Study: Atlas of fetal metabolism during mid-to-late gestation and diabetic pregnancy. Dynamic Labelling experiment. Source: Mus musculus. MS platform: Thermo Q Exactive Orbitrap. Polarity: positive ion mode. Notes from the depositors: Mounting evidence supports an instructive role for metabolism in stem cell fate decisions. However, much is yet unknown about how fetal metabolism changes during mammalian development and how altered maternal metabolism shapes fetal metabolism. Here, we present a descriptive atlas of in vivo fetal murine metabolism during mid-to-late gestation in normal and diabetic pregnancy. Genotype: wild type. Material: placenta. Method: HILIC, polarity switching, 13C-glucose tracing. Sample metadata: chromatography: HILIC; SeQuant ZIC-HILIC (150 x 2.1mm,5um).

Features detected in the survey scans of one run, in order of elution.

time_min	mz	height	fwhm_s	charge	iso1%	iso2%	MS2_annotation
3.26	232.1539	2.4e6	29	1	12	1	C11H22NO4+
3.26	219.1335	2.3e5	29	1	8	-	C9H19N2O4+
3.26	151.0612	1.9e5	22	1	7	-
3.47	268.1034	1.8e6	22	1	11	1	C10H14N5O4+
3.52	134.0269	1.1e6	19	1	4	-
3.52	191.0482	7.2e5	26	1	6	4	C6H11N2O3S+
3.52	276.1799	5.8e5	32	1	12	1	CAR 6:0;O, C13H25NO5 [M+H]+
3.52	134.1174	5.0e5	19	1	7	-
3.52	88.0220	2.5e5	19	1	4	4
3.52	242.0993	2.2e5	29	1	11	-
3.58	220.1175	2.1e6	26	1	9	1	pantothenic acid, C9H17NO5 [M+H]+
3.74	136.0616	6.5e5	19	1	5	-	C5H6N5+
3.74	300.2889	1.4e5	13	-	-	-
3.89	114.0663	3.4e6	19	1	4	-
3.89	137.0456	2.2e5	22	-	-	-	C5H5N4O+
3.95	218.1382	4.1e6	25	1	10	1
3.95	121.0841	3.7e5	9	1	8	-
3.95	95.0607	1.3e5	90	1	6	-
4.00	158.1173	2.0e7	22	1	9	-
4.00	166.0859	7.5e6	10	1	12	-
4.00	118.0652	2.1e5	22	1	10	35
4.06	120.0808	1.1e7	16	1	9	-	C8H10N+
4.06	141.0656	6.1e5	22	1	8	-
4.06	103.0545	5.8e5	16	1	8	-
4.06	226.0816	2.5e5	19	1	8	-
4.06	318.1902	2.5e5	29	1	15	-	C15H28NO6+
4.06	149.0595	2.1e5	16	1	10	-
4.06	194.0843	1.8e5	151	1	11	-
4.06	114.0551	1.7e5	25	1	6	-
4.06	241.1540	1.7e5	45	1	16	-
4.11	250.0504	1.8e5	158	1	8	9	C7H17KNO4S+
4.16	294.1539	1.5e5	22	1	15	-
4.21	255.0904	2.8e6	23	1	10	4
4.27	112.0507	4.9e5	26	1	10	-
4.27	113.1155	4.3e5	13	-	-	-
4.27	138.0427	2.9e5	10	1	9	-
4.32	137.0456	2.7e7	17	1	6	-
4.32	171.1125	8.3e5	68	-	-	-	C8H15N2O2+
4.32	86.0968	2.5e5	10	-	-	-
4.32	200.1278	1.8e5	23	-	-	-
4.38	159.0274	1.2e6	20	1	6	-
4.38	112.0507	1.1e6	13	1	4	-
4.38	178.0859	3.6e5	17	1	10	-
4.43	144.1016	6.4e7	17	1	0	-
4.43	145.1049	4.8e6	17	1	3	-
4.43	262.1642	2.7e6	23	1	12	1	CAR 5:0;O, C12H23NO5 [M+H]+
4.43	104.0708	3.3e5	74	1	6	-
4.43	204.0435	2.6e5	20	-	-	-
4.43	268.1396	1.8e5	16	-	-	-
4.43	228.0973	1.4e5	20	-	-	-
4.54	132.1018	6.8e6	20	1	7	-
4.54	86.0968	2.8e6	20	1	6	-
4.54	209.0916	6.0e5	16	1	9	-	Kynurenine, C10H12N2O3 [M+H]+
4.54	192.0652	3.1e5	13	1	11	-	C10H10NO3+
4.54	319.1391	2.3e5	20	-	-	-
4.54	205.1196	2.0e5	13	-	-	-
4.54	76.0762	1.5e5	17	-	-	-
4.60	186.0870	3.3e5	13	-	-	-
4.65	204.1226	1.6e8	16	1	10	1	C9H18NO4+
4.65	162.0757	9.3e6	16	1	7	-	Glutamic acid gamma methyl ester, C6H11NO4 [M+H]+
4.65	130.0497	2.2e6	13	1	6	-
4.65	116.0708	1.7e6	13	-	-	-
4.65	145.0492	1.7e6	16	1	6	-
4.65	186.1121	5.1e5	13	-	-	-	C9H16NO3+
4.65	205.1203	4.2e5	12	-	-	-
4.65	85.0290	4.1e5	16	-	-	-
4.65	85.0279	3.6e5	19	-	-	-
4.65	84.0448	3.4e5	10	-	-	-
4.65	219.0971	1.8e5	10	-	-	-
4.75	118.0684	2.6e5	22	-	-	-
4.75	303.1905	1.4e5	12	-	-	-
4.80	118.0897	5.6e6	22	1	4	59
4.80	321.2010	2.7e6	15	1	15	-	C14H29N2O6+
4.80	119.0929	2.6e5	22	-	-	-
4.86	118.0862	7.8e8	22	1	0	-
4.86	235.1646	6.3e7	19	1	10	1
4.86	352.2431	9.6e5	12	-	-	-
4.86	236.1618	5.4e5	19	-	-	-
4.86	140.0679	3.7e5	12	-	-	-
4.86	469.3219	3.2e5	12	-	-	-
4.86	491.3035	2.5e5	12	-	-	-
4.91	119.0895	4.3e7	22	1	2	-
4.91	118.0818	4.7e6	22	-	-	-
4.91	118.0828	4.5e6	25	-	-	-
4.91	118.0806	2.3e6	25	-	-	-
4.91	257.1464	8.8e5	19	-	-	-	C10H22N2NaO4+
4.91	118.0725	8.0e5	19	-	-	-
4.91	118.1006	7.7e5	22	-	-	-
4.91	176.0913	1.3e5	26	-	-	-
4.96	118.0663	1.8e5	35	-	-	-
4.96	218.1382	1.4e5	19	-	-	-
5.02	137.0455	6.5e6	16	1	6	-
5.02	248.1486	4.9e6	19	1	12	-	CAR 4:0;O, C11H21NO5 [M+H]+
5.02	150.0581	1.9e6	16	-	-	-	Methionine, C5H11NO2S [M+H]+
5.02	79.0217	1.4e6	116	-	-	-
5.02	133.0316	1.1e6	16	-	-	-	C5H9O2S+
5.02	291.0691	9.1e5	13	-	-	-
5.02	269.0873	6.9e5	13	-	-	-
5.02	104.0532	4.4e5	16	-	-	-
5.07	112.1123	5.8e6	87	-	-	-	C7H14N+
5.07	146.0598	3.9e5	13	-	-	-
5.07	144.0806	2.2e5	13	-	-	-
5.07	176.1278	1.5e5	17	-	-	-
5.12	188.0703	6.6e6	17	1	12	-
5.12	205.0968	3.3e6	17	1	12	-	C11H13N2O2+
5.12	159.0914	1.8e5	13	-	-	-
5.12	119.0160	1.7e5	10	-	-	-
5.18	138.0547	9.8e6	16	-	-	-
5.23	139.0500	7.4e5	16	1	7	1
5.23	162.1122	2.3e5	20	1	6	-	C7H16NO3+
5.23	166.0860	2.3e5	20	1	10	-
5.29	112.0508	2.3e6	16	1	4	-
5.29	217.0678	1.7e5	16	1	8	-
5.29	157.0606	1.5e5	13	-	-	-
5.29	487.1768	1.3e5	16	-	-	-
5.35	244.0922	4.0e5	16	1	10	-
5.35	261.1439	1.6e5	17	-	-	-
5.40	148.0966	6.8e5	17	1	6	-
5.46	104.0709	1.3e6	20	1	4	-
5.46	267.0580	1.4e5	16	1	10	-
5.51	152.0565	2.4e6	16	1	5	-
5.51	174.0384	2.0e5	16	-	-	-
5.51	276.1951	1.7e5	65	1	19	-
5.51	282.1190	1.6e5	16	1	10	-
5.57	212.0947	1.4e7	65	1	7	4	C7H18NO4S+
5.57	170.0921	2.0e6	16	1	7	1
5.57	72.0813	1.8e6	16	1	5	-
5.57	124.0869	4.4e5	16	1	6	-
5.57	203.1388	4.3e5	16	1	9	-
5.57	222.0967	3.8e5	16	1	8	-	C8H16NO6+
5.57	127.0502	3.6e5	13	1	4	-
5.57	216.0975	2.4e5	16	-	-	-
5.57	194.0843	1.7e5	62	-	-	-
5.62	130.0862	1.3e6	16	1	7	-	C6H12NO2+
5.62	166.0721	4.8e5	19	1	6	-	C6H8N5O+
5.62	176.1279	4.7e5	19	1	8	-
5.67	240.1085	3.6e5	16	1	10	-
5.72	194.1021	1.7e5	13	-	-	-
5.72	192.1227	1.5e5	20	1	8	-
5.78	224.1124	4.8e5	20	1	8	-	C8H18NO6+
5.84	116.0742	1.7e5	20	-	-	-
5.89	116.0707	5.1e7	17	1	6	-
5.89	160.0965	2.3e6	17	1	7	-	C7H14NO3+
5.89	79.0217	1.4e6	73	-	-	-
5.89	70.0657	1.1e6	13	1	6	-
5.89	284.0982	7.6e5	20	1	9	-
5.89	306.0800	3.8e5	20	1	10	-
5.89	117.0678	1.9e5	17	-	-	-
5.95	189.1230	3.3e5	16	1	9	-
5.95	116.0658	2.4e5	17	-	-	-
6.00	115.0504	7.8e5	16	-	-	-
6.00	133.0606	5.2e5	13	-	-	-
6.00	90.0553	2.4e5	16	-	-	-
6.05	182.0809	4.4e6	13	1	10	-
6.05	122.0812	3.2e6	13	-	-	-
6.05	165.0542	2.2e6	13	1	9	-
6.05	136.0755	2.1e6	13	1	8	-	C8H10NO+
6.05	146.0809	1.2e6	13	-	-	-
6.05	143.0813	9.5e5	10	-	-	-
6.05	123.0440	7.8e5	13	1	6	-
6.05	104.0709	6.3e5	10	1	4	-
6.05	173.0917	1.9e5	13	-	-	-
6.11	118.1227	4.9e5	13	-	-	-
6.11	190.1435	2.7e5	13	-	-	-
6.11	209.0951	2.3e5	10	-	-	-
6.21	162.1045	5.1e6	12	-	-	-
6.21	162.1024	1.6e6	18	-	-	-
6.21	162.1002	9.2e5	18	-	-	-
6.26	162.1121	7.9e8	18	1	8	1
6.26	163.1095	3.0e6	18	-	-	-
6.26	102.0916	1.3e6	18	-	-	-	C5H12NO+
6.26	323.2167	1.2e6	12	-	-	-	C14H31N2O6+
6.26	321.2376	9.1e5	12	-	-	-
6.26	103.0392	7.7e5	18	-	-	-
6.26	101.0599	3.4e5	15	-	-	-
6.31	160.1332	2.0e8	18	1	9	-
6.31	161.1300	6.3e5	18	-	-	-
6.31	162.0877	2.3e5	21	-	-	-
6.36	146.1174	2.6e7	15	1	8	-	C7H16NO2+
6.36	166.0526	9.6e5	12	-	-	-
6.36	149.0267	1.5e5	9	-	-	-
6.40	175.1073	2.5e6	12	1	5	-
6.40	144.1018	1.4e6	12	1	8	-
6.40	104.0708	6.2e5	12	-	-	-
6.40	112.0759	2.5e5	15	-	-	-
6.46	112.1122	4.5e6	57	1	7	-	C7H14N+
6.46	171.1125	7.8e5	51	-	-	-	C8H15N2O2+
6.46	247.1283	2.3e5	9	-	-	-
6.46	385.1277	2.0e5	9	-	-	-	C14H21N6O5S+
6.46	129.0659	1.7e5	12	-	-	-
6.51	276.1547	3.0e5	13	-	-	-
6.56	118.0864	3.1e6	19	1	6	-
6.56	247.0572	5.4e5	13	-	-	-
6.56	100.0760	4.4e5	13	1	5	-
6.56	180.0864	2.7e5	13	-	-	-	C6H14NO5+
6.56	137.0456	1.7e5	16	-	-	-
6.56	214.0987	1.7e5	36	-	-	-
6.56	239.1384	1.5e5	36	-	-	-
6.61	205.0681	2.6e5	16	-	-	-
6.61	168.0765	2.0e5	13	-	-	-
6.67	234.0765	9.5e5	66	-	-	-
6.67	259.0919	3.0e5	14	-	-	-
6.67	250.0504	2.4e5	60	1	7	7
6.67	262.1279	2.2e5	14	-	-	-
6.73	176.1279	1.2e6	17	1	8	-	C8H18NO3+
6.73	79.0217	1.1e6	42	-	-	-
6.73	134.0811	2.8e5	13	-	-	-
6.73	114.0915	1.8e5	57	-	-	-
6.73	148.0966	1.7e5	17	-	-	-
6.79	74.0606	5.6e5	10	1	11	-
6.79	263.0732	2.3e5	20	1	7	-
6.79	248.1123	1.5e5	14	-	-	-
6.79	244.0480	1.4e5	14	-	-	-
6.79	266.0298	1.3e5	14	-	-	-
6.84	282.1176	9.0e5	13	1	10	-	C10H20NO8+
6.84	252.1071	8.0e5	13	1	10	-	C9H18NO7+
6.84	304.0994	2.9e5	13	1	10	-
6.84	129.0657	2.6e5	10	-	-	-
6.84	234.0966	2.3e5	16	1	9	-
6.89	212.0947	2.1e7	42	1	7	5	C7H18NO4S+
6.89	120.0656	1.4e7	13	1	5	1
6.89	102.0552	4.7e6	13	1	5	-
6.89	74.0606	1.9e6	10	1	3	-
6.89	274.0912	1.4e6	13	1	10	-	C11H16NO7+
6.89	310.1124	1.4e6	13	1	11	5	C11H20NO9+
6.89	332.0942	1.2e6	16	1	11	-
6.89	292.1019	7.7e5	16	1	11	-
6.89	191.1023	4.9e5	13	-	-	-
6.89	113.1156	3.2e5	13	-	-	-
6.89	229.1178	2.5e5	45	1	9	-
6.89	348.0681	1.9e5	13	-	-	-
6.89	188.1027	1.7e5	16	-	-	-
6.89	543.1816	1.5e5	13	-	-	-
6.89	84.0449	1.5e5	13	-	-	-
6.89	314.0837	1.4e5	16	-	-	-
6.95	104.0709	2.2e5	16	-	-	-
7.00	156.0765	1.4e7	13	1	7	1	C6H9N3O2 [M+H]+
7.00	110.0715	4.1e6	13	1	5	-
7.00	333.0853	3.1e5	13	-	-	-
7.00	290.1338	2.7e5	13	-	-	-
7.00	90.0553	2.5e5	10	-	-	-
7.00	338.1811	1.5e5	16	-	-	-
7.00	157.0736	1.4e5	13	-	-	-
7.00	95.0607	1.4e5	118	-	-	-
7.05	318.1286	1.4e5	9	-	-	-
7.11	132.0664	4.7e6	16	1	2	-
7.11	198.1233	3.8e6	15	1	9	-	C9H16N3O2+
7.11	154.1336	1.2e6	18	-	-	-
7.11	280.0911	1.2e6	12	-	-	-
7.11	336.0863	5.3e5	18	1	9	-
7.11	133.0686	3.0e5	12	-	-	-
7.11	86.0604	2.7e5	16	-	-	-
7.11	469.1965	2.1e5	12	-	-	-
7.16	258.1094	1.4e8	15	1	9	1	C8H21NO6P+
7.16	90.0553	7.8e6	12	1	3	-
7.16	104.1072	4.0e6	15	1	6	-
7.16	515.2114	1.0e6	12	-	-	-	C16H41N2O12P2+
7.16	362.0826	8.8e5	18	1	14	-
7.16	262.1020	5.1e5	12	-	-	-
7.16	124.9986	3.7e5	15	-	-	-
7.16	132.0602	2.7e5	12	-	-	-
7.16	361.0865	2.7e5	15	-	-	-
7.16	132.0862	1.8e5	12	-	-	-
7.16	98.9835	1.5e5	15	-	-	-
7.21	132.0766	3.3e8	15	1	5	-
7.21	133.0736	3.9e6	12	1	4	-
7.21	114.0663	2.6e6	12	1	4	-
7.21	108.0115	1.2e6	9	-	-	-
7.21	284.1056	9.4e5	15	1	8	-
7.21	184.0730	7.8e5	15	-	-	-
7.21	389.1783	7.3e5	12	-	-	-
7.21	258.1205	6.3e5	18	-	-	-
7.21	343.1635	4.5e5	18	-	-	-
7.21	263.1457	3.2e5	12	-	-	-
7.21	115.0504	3.1e5	12	-	-	-
7.21	258.1277	3.0e5	15	-	-	-
7.21	283.1091	2.6e5	15	-	-	-
7.21	125.0002	2.4e5	15	-	-	-
7.21	215.0690	1.5e5	12	-	-	-
7.26	126.0220	4.6e7	12	1	2	4
7.26	230.0953	4.2e6	15	1	9	4	Ergothioneine, C9H16N3O2S [M]+
7.26	251.0360	1.4e6	12	-	-	-
7.26	186.1056	6.4e5	15	-	-	-
7.26	501.0648	4.5e5	15	-	-	-
7.26	132.0847	3.8e5	12	-	-	-
7.26	626.0790	3.6e5	15	-	-	-
7.26	127.0213	3.5e5	9	-	-	-
7.26	376.0501	3.1e5	15	-	-	-
7.26	167.0481	2.8e5	15	-	-	-
7.26	876.1072	1.8e5	12	-	-	-
7.26	132.0579	1.8e5	22	-	-	-
7.31	129.0659	7.1e5	9	-	-	-
7.31	113.1155	3.2e5	32	-	-	-
7.31	127.0193	1.4e5	15	-	-	-
7.31	148.0036	1.4e5	28	-	-	-
7.36	79.0217	1.2e6	28	-	-	-
7.36	309.1283	5.8e5	16	1	12	-	C11H21N2O8+
7.36	102.0552	2.4e5	13	-	-	-
7.36	773.0747	2.2e5	13	-	-	-
7.36	217.1290	1.5e5	13	-	-	-
7.42	130.0498	3.6e7	13	1	6	1
7.42	118.0863	1.4e6	10	-	-	-
7.42	101.0712	1.2e6	13	1	5	-
7.42	147.0819	1.9e5	16	-	-	-
7.47	147.0761	3.4e7	19	1	6	1	C5H10N2O3 [M+H]+
7.47	146.0922	2.9e6	10	1	8	1
7.47	169.0580	3.7e5	13	-	-	-
7.47	148.0732	2.6e5	16	-	-	-
7.47	130.0550	2.0e5	16	-	-	-
7.47	189.1230	1.9e5	13	-	-	-
7.53	79.0217	1.0e6	29	-	-	-
7.53	160.1077	5.5e5	10	-	-	-
7.53	171.0761	3.7e5	23	1	7	-
7.53	123.0552	1.8e5	10	-	-	-
7.58	348.0694	1.0e7	16	1	11	2
7.58	136.0615	5.3e5	16	1	5	-	C5H6N5+
7.58	370.0512	3.7e5	19	1	10	-
7.58	190.1182	3.7e5	29	1	9	-
7.58	695.1311	2.4e5	13	1	25	-
7.58	173.0918	1.6e5	19	-	-	-
7.63	559.1568	1.7e6	16	1	19	4
7.63	133.0606	9.4e5	13	1	4	-
7.63	426.0464	3.2e5	19	1	14	-
7.63	113.1156	2.8e5	19	-	-	-
7.63	637.1337	1.5e5	16	1	22	-
7.69	664.1147	2.3e6	16	1	25	6
7.69	123.0553	1.2e6	19	1	7	-
7.69	90.0553	4.0e5	16	-	-	-
7.69	332.5610	3.4e5	16	2	23	-
7.74	104.0708	1.6e6	16	1	5	-	C4H10NO2+
7.74	290.0862	9.1e5	16	1	12	-
7.74	326.1072	7.7e5	16	1	12	2
7.74	87.0445	6.8e5	16	1	4	-
7.74	86.0605	5.5e5	16	1	5	-
7.74	308.0969	4.2e5	16	1	11	-
7.79	288.0740	1.7e6	19	1	8	4	C8H18NO8S+
7.79	118.0863	1.2e6	29	-	-	-
7.79	348.0884	5.9e5	19	1	11	3
7.79	219.0970	3.6e5	12	1	9	-
7.79	270.0634	3.4e5	19	1	9	4
7.79	110.0715	2.5e5	25	1	7	-
7.79	310.0558	2.0e5	22	1	9	5
7.79	168.0323	1.5e5	19	-	-	-
7.84	152.0485	1.8e6	13	1	3	5
7.84	168.0434	7.5e5	13	1	3	-
7.84	106.0501	7.1e5	16	1	3	-
7.84	473.1183	1.6e5	16	1	15	-
7.89	113.1155	2.9e5	67	-	-	-
7.89	435.1265	1.5e5	13	-	-	-
7.95	148.0602	2.5e7	16	1	6	1	C5H9NO4 [M+H]+
7.95	118.0612	1.2e7	12	1	3	-
7.95	130.0498	9.8e6	16	1	0	1
7.95	102.0552	2.8e6	16	1	4	-	C4H8NO2+
7.95	84.0448	2.2e6	13	1	4	-
7.95	216.0626	1.2e6	16	1	6	-
7.95	79.0217	1.1e6	22	-	-	-
7.95	131.0531	5.5e5	16	1	11	-
7.95	329.1479	4.5e5	16	1	10	3
7.95	238.0445	4.3e5	12	-	-	-
7.95	198.0522	1.7e5	16	-	-	-
7.95	76.0398	1.7e5	19	-	-	-
7.95	131.0338	1.4e5	16	-	-	-
8.00	148.0542	1.6e5	16	-	-	-
8.00	192.0239	1.4e5	13	-	-	-
8.05	159.0762	2.9e6	16	1	7	-
8.05	176.1028	1.9e6	16	1	6	-	Citrulline, C6H13N3O3 [M+H]+
8.05	113.0711	2.9e5	12	-	-	-
8.05	249.1075	2.0e5	16	-	-	-
8.05	198.0843	1.7e5	12	-	-	-
8.05	148.0667	1.4e5	13	-	-	-
8.11	194.0842	1.9e5	102	-	-	-
8.16	184.0730	1.0e8	19	1	6	1	C5H15NO4P+
8.16	118.0863	1.1e6	73	-	-	-
8.16	395.1601	7.9e5	19	1	15	3
8.16	88.0397	5.8e5	10	1	4	-
8.16	124.9998	4.1e5	13	-	-	-
8.16	113.1159	2.9e5	16	-	-	-
8.21	367.1384	3.2e6	16	1	10	2	C10H29N2O8P2+
8.21	262.0500	2.7e6	25	1	4	3
8.21	134.0447	2.4e6	16	1	4	-
8.21	206.0549	1.6e6	19	1	6	-
8.21	399.1435	1.3e6	19	1	15	4	S-adenosyl-L-methionine, C15H22N6O5S [M+H]+
8.21	249.0534	7.2e5	16	1	8	-	C8H13N2O5S+
8.21	162.0758	7.2e5	16	1	7	7
8.21	184.0817	5.8e5	19	-	-	-
8.21	184.0664	5.6e5	22	-	-	-
8.21	185.0704	3.5e5	19	-	-	-
8.21	144.0653	3.4e5	19	1	6	-
8.21	427.1049	3.2e5	13	1	10	-
8.21	116.0343	3.2e5	13	-	-	-
8.21	184.0841	2.4e5	25	-	-	-
8.21	222.0285	2.2e5	19	-	-	-
8.21	389.1200	1.8e5	16	-	-	-
8.21	176.0550	1.7e5	16	-	-	-
8.21	203.0478	1.6e5	16	-	-	-
8.26	358.1211	2.5e5	16	1	16	-
8.26	336.1392	2.3e5	16	-	-	-
8.26	480.0995	1.3e5	13	-	-	-
8.26	365.1043	1.3e5	32	1	14	-
8.32	275.0519	1.0e6	16	1	6	-
